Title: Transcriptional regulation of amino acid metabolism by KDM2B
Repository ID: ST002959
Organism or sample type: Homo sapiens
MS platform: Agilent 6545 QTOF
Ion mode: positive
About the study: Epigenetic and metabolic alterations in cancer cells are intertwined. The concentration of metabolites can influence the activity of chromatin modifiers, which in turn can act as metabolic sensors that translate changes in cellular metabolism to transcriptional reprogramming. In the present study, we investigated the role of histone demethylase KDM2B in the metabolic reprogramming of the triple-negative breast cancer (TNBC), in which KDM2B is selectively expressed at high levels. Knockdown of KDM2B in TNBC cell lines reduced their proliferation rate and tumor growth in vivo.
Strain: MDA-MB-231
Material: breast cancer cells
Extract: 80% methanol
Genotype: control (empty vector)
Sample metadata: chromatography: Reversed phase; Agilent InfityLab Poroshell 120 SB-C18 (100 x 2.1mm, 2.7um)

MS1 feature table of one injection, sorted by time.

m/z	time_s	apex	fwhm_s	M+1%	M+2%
179.0630	709	7.6e5	92	-	-
143.1064	709	2.7e5	6	-	-
691.3766	709	4.3e5	5	93	-
123.0803	709	3.1e5	8	-	-
145.9895	709	2.8e5	321	-	-
1036.5584	709	2.1e5	5	130	-
375.2425	711	3.3e5	6	50	-
749.4762	711	1.8e5	4	34	-
244.1898	712	1.0e6	5	16	-
184.1689	712	4.2e5	5	-	-
226.1792	712	2.4e5	4	-	-
252.1558	712	2.4e5	4	-	-
705.2217	712	2.2e5	6	-	-
130.9874	712	1.8e5	5	-	-
166.1587	712	1.8e5	4	-	-
259.1897	712	1.7e5	5	-	-
229.1429	713	2.1e5	9	-	-
290.1949	713	1.9e5	82	-	-
374.2422	713	6.2e5	5	-	-
316.2472	713	2.7e5	13	-	-
304.2111	713	2.4e5	8	-	-
218.1744	713	2.0e5	7	-	-
769.1496	713	1.8e5	4	-	-
769.3314	713	1.7e5	4	-	-
391.2700	714	1.0e6	5	20	-
201.1477	714	2.9e5	6	-	-
288.2159	714	2.7e5	14	-	-
705.0540	714	2.0e5	5	-	-
589.7768	715	7.0e5	4	61	-
215.1633	715	2.4e5	6	-	-
598.2899	715	1.7e5	4	61	-
91.0564	716	3.1e5	27	-	-
246.1693	716	1.9e5	5	-	-
260.1849	716	3.8e5	5	-	-
136.0614	716	2.2e5	10	-	-
185.1644	716	2.1e5	34	-	-
331.2034	718	3.5e5	6	-	-
522.2528	718	2.1e5	6	28	-
295.1646	718	1.3e6	5	16	-
340.2219	718	3.1e5	4	-	-
131.0852	718	2.8e5	3	-	-
240.1224	718	2.5e5	5	-	-
231.1483	719	2.5e5	4	-	-
135.0802	721	7.8e5	7	-	-
107.0493	721	6.1e5	5	-	-
191.1060	721	5.0e5	3	-	-
837.5315	722	2.2e5	4	43	-
214.1795	723	1.3e6	6	17	-
284.1848	723	2.7e5	8	-	-
253.1061	723	9.8e5	5	14	-
239.1268	723	5.7e5	8	14	-
259.2372	723	3.6e5	6	-	-
996.3295	724	1.9e5	8	-	-
131.0101	724	1.7e5	31	-	-
181.0376	725	5.8e5	242	-	-
162.9883	725	4.0e5	111	-	-
191.1535	725	2.7e5	6	-	-
996.5294	725	2.0e5	5	-	-
197.1641	726	1.4e6	6	14	-
278.1953	726	1.7e5	5	-	-
822.8024	727	2.2e5	6	137	-
334.2210	727	1.8e5	11	-	-
261.1689	727	1.8e5	4	-	-
158.0122	727	1.0e6	330	-	-
306.1898	727	4.6e5	6	15	-
223.0960	728	1.1e6	5	15	-
276.1797	728	4.1e5	10	-	-
217.1215	728	2.2e5	5	-	-
139.1113	729	4.6e5	8	10	-
157.1220	729	4.6e5	5	-	-
483.2186	729	4.6e5	4	20	-
123.0551	729	2.8e5	20	-	-
288.1950	729	2.1e5	14	-	-
251.1383	730	4.2e5	5	19	-
203.1272	730	1.9e5	6	-	-
716.4560	730	3.2e5	4	36	-
91.0392	730	2.6e5	6	-	-
261.2530	732	8.3e5	5	-	-
198.1848	732	3.3e5	5	-	-
181.1584	732	1.7e5	3	-	-
191.1636	732	1.3e6	5	-	-
288.2159	732	6.0e5	5	20	-
236.2215	732	5.9e5	5	-	-
208.1899	732	2.4e5	6	-	-
192.1376	733	1.0e6	5	-	-
257.1741	733	5.4e5	5	-	-
243.1586	733	4.6e5	5	-	-
260.1850	733	2.6e5	6	-	-
183.1485	734	4.6e5	6	10	-
134.9961	734	3.6e5	26	-	-
274.2005	734	2.7e5	7	-	-
384.2942	734	2.3e5	11	20	-
181.0491	736	1.2e6	3	-	-
163.0387	736	9.6e5	3	-	-
186.2209	736	3.7e5	6	-	-
251.1270	738	1.4e6	4	-	-
252.1227	738	2.7e5	5	-	-
296.1846	738	2.5e5	5	-	-
143.0853	738	2.3e5	4	-	-
136.0615	738	2.2e5	7	-	-
203.1059	738	1.9e5	6	-	-
185.1643	738	1.8e5	7	-	-
776.4190	739	2.1e5	5	104	-
234.1692	739	1.1e6	4	-	-
245.1741	739	8.8e5	4	-	-
217.1427	739	5.0e5	5	-	-
231.1581	739	3.8e5	5	-	-
163.1114	739	2.4e5	8	-	-
326.1593	740	5.6e5	4	18	-
290.1949	740	2.9e5	7	15	-
354.1905	740	2.6e5	5	-	-
275.2320	740	2.3e5	6	-	-
98.9844	741	9.2e5	688	-	-
182.9846	741	8.1e5	265	6	-
202.2160	741	5.7e5	4	-	-
169.1220	741	5.7e5	7	-	-
125.9860	741	4.0e5	326	-	-
533.3239	741	3.7e5	4	35	-
151.1114	741	2.4e5	69	-	-
271.2372	741	2.4e5	4	-	-
420.1286	742	3.5e5	5	28	-
213.1952	743	1.2e6	5	-	-
257.2213	744	4.2e5	4	-	-
233.1163	744	2.9e5	4	-	-
262.2370	745	3.1e5	5	11	-
197.1641	746	1.4e6	6	11	-
273.0750	746	2.2e5	5	-	-
163.1325	746	2.0e5	25	-	-
136.0214	746	2.0e5	6	-	-
475.2068	747	1.4e6	10	23	5
492.2335	747	6.3e5	10	29	-
520.2637	747	5.1e5	11	30	8
249.1477	747	4.0e5	5	16	-
260.2213	747	3.9e5	6	15	-
229.1792	747	3.3e5	6	-	-
123.0551	747	2.9e5	5	-	-
215.1634	747	2.7e5	11	-	-
151.1476	747	2.7e5	4	-	-
419.3153	748	9.5e5	46	-	-
277.2481	749	4.7e5	5	-	-
718.9039	750	5.8e5	5	90	-
184.1689	750	1.8e5	5	-	-
324.1908	750	6.1e5	4	18	-
307.1638	750	3.0e5	3	21	-
352.2217	750	2.4e5	4	-	-
228.1952	751	3.4e5	6	-	-
235.1320	752	1.5e6	10	-	-
185.1644	752	1.7e5	6	-	-
123.0803	753	3.0e5	22	-	-
195.1009	753	7.2e5	6	14	-
183.1373	753	6.5e5	6	-	-
177.1379	753	1.8e5	42	-	-
204.1588	753	1.8e5	5	-	-
436.2521	754	2.1e5	6	-	-
211.1688	754	1.7e5	19	-	-
136.0615	755	2.1e5	9	-	-
323.1595	755	6.9e5	4	-	-
332.2236	755	3.9e5	3	41	-
340.1862	755	3.2e5	5	-	-
368.2167	755	2.4e5	4	-	-
466.1999	756	1.8e5	4	26	-
153.1271	757	3.2e5	19	10	-
253.1061	757	3.2e5	4	-	-
283.1533	759	2.3e5	5	-	-
265.1027	760	4.7e5	6	11	-
249.1477	760	3.1e5	6	16	-
134.9962	760	2.8e5	8	-	-
420.3187	760	2.7e5	48	-	-
228.2313	760	2.0e5	3	-	-
225.1951	760	5.6e5	3	-	-
185.1530	760	2.8e5	49	-	-
326.1946	762	2.8e5	5	-	-
300.2162	763	1.4e6	5	17	-
298.1643	763	7.9e5	5	-	-
195.1375	763	2.0e5	13	-	-
94.0653	764	2.1e5	219	-	-
136.0212	764	2.0e5	9	-	-
270.2057	764	1.8e5	5	-	-
381.2418	764	1.1e6	5	41	-
430.2593	764	3.1e5	5	65	-
441.7968	764	2.8e5	6	55	-
793.5047	764	1.8e5	4	44	-
573.3738	764	1.8e5	4	-	-
127.0725	765	1.8e5	14	-	-
190.0380	765	1.7e5	201	-	-
89.1158	766	2.2e5	9	-	-
245.2215	766	2.3e5	3	-	-
123.0803	767	3.1e5	30	-	-
508.1919	767	2.6e5	9	29	-
174.9876	767	2.0e5	6	-	-
231.1582	767	1.7e5	4	-	-
409.3847	768	2.0e5	242	-	-
479.3579	769	1.9e5	4	-	-
217.1428	769	1.8e5	5	-	-
211.1798	770	1.2e6	8	-	-
200.1638	770	4.1e5	8	-	-
111.0804	770	2.4e5	139	-	-
287.2320	771	6.6e5	5	-	-
328.1420	771	3.0e5	5	-	-
361.1529	771	1.9e5	5	-	-
282.1459	771	1.8e5	5	-	-
343.2944	771	1.7e5	5	-	-
163.1475	771	7.7e5	5	13	-
181.1580	771	7.5e5	5	13	-
339.1356	771	4.3e5	5	-	-
209.1528	771	4.1e5	6	-	-
124.1118	771	3.3e5	5	-	-
298.1085	771	3.1e5	5	-	-
121.1010	771	2.6e5	6	-	-
208.1687	771	2.3e5	4	-	-
314.1628	771	2.1e5	5	-	-
107.0856	771	2.0e5	7	-	-
541.2914	771	2.0e5	4	-	-
213.1841	771	1.7e5	7	-	-
329.1271	771	1.7e5	3	-	-
330.1350	772	1.0e6	5	18	-
317.2790	772	8.9e5	5	-	-
275.2322	772	3.8e5	6	-	-
173.1320	772	2.5e5	5	-	-
138.1273	772	2.4e5	5	-	-
151.1114	772	2.3e5	30	-	-
303.2632	772	1.9e5	6	-	-
420.3182	773	3.4e5	10	19	-
93.0701	773	1.8e5	6	-	-
191.1535	773	3.0e5	87	-	-
349.2111	774	1.1e6	5	23	4
89.0793	774	2.2e5	7	-	-
205.1216	774	1.9e5	8	-	-
113.0960	775	3.4e5	4	-	-
223.1324	775	3.1e5	3	-	-
302.2317	777	4.4e5	15	-	-
330.2624	777	2.3e5	15	-	-
89.1157	777	2.1e5	11	-	-
225.1842	777	2.0e5	8	-	-
136.0614	777	2.0e5	5	-	-
195.1138	778	4.4e5	6	11	-
167.0223	778	2.6e5	17	-	-
328.2110	778	2.2e5	4	-	-
163.1326	778	2.1e5	3	-	-
151.1477	778	1.8e5	6	-	-
134.9962	778	3.0e5	21	-	-
260.2214	778	2.6e5	5	-	-
94.0653	778	1.9e5	12	-	-
215.1633	779	4.6e5	6	-	-
197.1642	780	1.3e6	6	-	-
320.2059	780	3.0e5	6	-	-
131.1539	780	2.1e5	65	-	-
823.5138	780	5.1e5	4	42	26
163.1112	780	3.1e5	7	-	-
441.2708	781	2.0e5	6	-	-
243.1947	782	4.5e5	6	-	-
283.2007	782	3.8e5	5	21	-
203.1060	782	3.0e5	7	-	-
366.2361	782	2.9e5	5	-	-
135.0800	782	2.6e5	6	-	-
193.1582	782	1.8e5	7	-	-
305.2785	783	5.8e5	7	-	-
257.2211	783	3.7e5	4	-	-
434.2737	783	2.5e5	5	59	-
242.2103	783	2.3e5	3	-	-
255.2420	783	2.2e5	5	-	-
318.2263	783	1.7e5	14	-	-
270.2057	784	4.2e5	5	-	-
153.0905	784	1.8e5	14	-	-
151.1112	784	1.7e5	3	-	-
316.3103	786	1.9e5	37	-	-
219.1736	787	3.9e5	6	17	-
447.3327	787	2.4e5	7	-	-
236.2001	787	2.0e5	5	-	-
338.1957	788	1.8e5	5	-	-
1143.7908	789	1.5e6	3	72	29
407.3000	789	1.3e6	6	-	-
826.5763	789	7.3e5	5	50	14
291.1915	789	5.4e5	4	-	-
476.1825	789	3.6e5	4	-	-
1172.8200	789	3.2e5	3	-	-
223.6193	789	2.6e5	4	-	-
361.2321	789	2.5e5	5	-	-
824.6001	789	2.5e5	5	44	-
1171.8204	789	2.2e5	3	-	-
435.3309	789	1.1e6	6	-	-
437.3104	789	5.6e5	6	-	-
773.4936	789	4.4e5	4	-	-
97.7311	789	3.7e5	5	-	-
310.1638	789	3.6e5	4	-	-
616.4781	789	3.2e5	5	-	-
460.2112	789	2.3e5	5	-	-
177.0065	789	1.8e5	87	-	-
475.3637	790	4.5e5	6	33	-
414.2137	790	2.7e5	6	-	-
271.1894	791	4.8e5	5	30	-
230.2110	791	2.5e5	3	-	-
131.0101	791	2.0e5	79	-	-
174.9878	791	1.9e5	14	-	-
257.1741	791	4.0e5	5	-	-
274.2003	791	2.2e5	5	-	-
302.2316	792	4.5e5	7	-	-
353.2218	792	2.3e5	7	-	-
127.0388	792	1.7e5	9	-	-
177.1266	793	3.7e5	4	-	-
713.4503	793	3.6e5	5	80	-
135.0802	793	3.0e5	6	-	-
253.1788	793	2.0e5	6	-	-
332.2039	793	1.9e5	11	-	-
212.1829	794	3.0e5	7	-	-
475.9688	794	2.6e5	4	77	-
304.2110	794	2.1e5	6	-	-
227.2110	794	2.0e5	29	-	-
239.1635	794	1.9e5	11	-	-
90.0916	794	1.7e5	122	-	-
219.1584	795	1.4e6	5	14	-
236.1850	795	9.4e5	6	-	-
264.2161	795	4.5e5	5	-	-
169.0854	795	2.1e5	28	-	-
230.1745	795	2.0e5	28	-	-
173.1528	795	1.9e5	6	-	-
195.1375	796	3.3e5	7	-	-
136.0615	796	2.2e5	17	-	-
185.1530	796	2.2e5	68	-	-
442.3363	796	2.0e5	10	24	-
335.0904	796	7.0e5	4	24	-
706.4399	796	4.7e5	5	81	-
464.3720	796	2.9e5	37	-	-
167.1426	796	2.1e5	9	-	-
248.1844	797	1.5e6	5	13	-
259.1896	797	1.3e6	5	15	-
231.1581	797	6.5e5	5	-	-
245.1740	797	6.2e5	3	-	-
217.1427	797	2.2e5	6	-	-
309.1801	797	2.0e5	4	-	-
343.1872	798	3.4e5	5	34	-
234.1692	798	1.9e5	7	-	-
269.2099	799	1.9e5	12	-	-
321.2735	799	1.7e5	5	-	-
350.1009	800	9.4e5	5	26	-
327.0075	800	9.4e5	8	11	100
289.2476	800	9.1e5	10	16	-
372.0645	800	3.9e5	8	-	-
374.0618	800	3.2e5	8	11	30
331.0006	800	2.8e5	8	-	-
320.2058	800	2.8e5	11	-	-
287.2206	800	1.8e5	14	-	-
165.1269	800	5.5e5	6	-	-
262.2007	800	2.0e5	8	-	-
442.2061	801	2.5e5	6	23	-
206.1896	802	2.0e5	6	-	-
313.1785	802	2.0e5	4	-	-
223.0629	803	1.0e6	27	-	-
853.5261	803	5.9e5	4	46	14
213.1479	803	2.7e5	15	-	-
246.1693	803	2.5e5	17	-	-
229.1429	803	2.0e5	4	-	-
355.1737	803	1.9e5	4	-	-
104.1070	804	3.4e5	70	-	-
841.4812	805	4.8e5	5	44	41
163.1113	805	2.6e5	4	-	-
267.1947	805	1.8e5	6	-	-
314.3038	805	8.6e5	4	-	-
167.1063	805	1.8e5	6	-	-
188.1641	806	2.9e5	4	-	-
153.1271	807	5.7e5	6	11	-
134.9961	807	3.0e5	15	-	-
167.1426	807	2.0e5	5	-	-
242.2109	808	5.4e5	6	-	-
240.1947	808	3.5e5	5	-	-
258.1694	809	3.2e5	4	-	-
277.1791	809	1.8e5	6	-	-
232.1898	810	2.7e5	20	-	-
235.1319	810	4.8e5	3	-	-
135.0802	811	2.7e5	8	-	-
89.1157	811	2.4e5	36	-	-
268.1532	812	3.6e5	5	-	-
310.1998	812	1.9e5	10	-	-
217.1215	812	1.5e6	8	15	-
219.1373	812	9.1e5	6	13	-
264.1952	812	2.3e5	4	-	-
286.2006	812	2.0e5	9	-	-
269.1740	812	1.8e5	5	-	-
463.2941	813	4.7e5	6	51	-
296.1845	813	2.5e5	5	-	-
262.1795	813	2.0e5	7	-	-
183.1373	814	1.1e6	5	12	-
251.1270	814	1.0e6	4	13	-
136.0614	814	2.0e5	3	-	-
215.1633	814	1.9e5	8	-	-
532.2649	814	1.8e5	6	33	-
504.2332	814	5.4e5	6	29	-
487.2070	814	5.3e5	6	26	-
137.1321	814	3.4e5	25	-	-
288.1950	816	2.3e5	84	-	-
293.1737	816	2.6e5	6	-	-
426.2762	817	4.9e5	4	48	-
255.1221	817	3.6e5	4	-	-
209.1168	817	2.2e5	3	-	-
333.1659	817	1.7e5	5	-	-
267.1948	818	5.5e5	6	-	-
302.2317	818	5.4e5	6	16	-
285.2047	818	5.1e5	6	-	-
330.2622	818	3.4e5	6	-	-
328.2112	818	2.5e5	6	-	-
